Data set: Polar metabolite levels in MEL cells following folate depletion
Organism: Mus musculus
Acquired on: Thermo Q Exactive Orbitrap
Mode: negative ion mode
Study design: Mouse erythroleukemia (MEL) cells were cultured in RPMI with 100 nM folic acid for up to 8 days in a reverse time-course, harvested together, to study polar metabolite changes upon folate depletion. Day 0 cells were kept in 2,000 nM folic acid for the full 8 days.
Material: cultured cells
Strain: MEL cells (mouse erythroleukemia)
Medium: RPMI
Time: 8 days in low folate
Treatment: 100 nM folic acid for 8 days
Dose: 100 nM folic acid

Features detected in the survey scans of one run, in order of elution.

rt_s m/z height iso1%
386 356.057 5.0e4 -
386 367.016 4.8e4 -
386 396.350 4.6e4 -
386 263.005 4.2e4 -
386 279.063 4.0e4 -
386 204.999 3.7e4 -
386 118.999 3.4e4 -
387 71.014 4.2e5 -
387 228.000 3.8e5 -
387 217.017 1.7e5 -
387 152.981 1.3e5 -
387 251.042 7.3e4 -
387 275.041 6.6e4 -
387 485.206 6.2e4 -
387 429.153 5.7e4 -
387 190.934 5.2e4 -
387 145.003 4.5e4 -
387 419.069 3.7e4 -
387 481.066 3.3e4 -
389 307.049 2.6e5 -
389 408.048 2.3e5 -
389 387.020 1.9e5 -
389 392.049 1.5e5 -
389 410.048 1.2e5 -
389 353.038 9.8e4 -
389 381.080 9.7e4 -
389 192.040 9.4e4 -
389 153.055 8.6e4 -
389 427.055 7.3e4 -
389 129.030 5.4e4 -
389 398.059 5.4e4 -
389 362.043 5.1e4 -
389 166.044 4.5e4 -
389 216.020 4.5e4 -
389 306.052 4.5e4 -
389 349.060 4.3e4 -
389 235.027 4.3e4 -
389 86.025 3.8e4 -
389 191.093 3.7e4 -
389 129.060 3.7e4 -
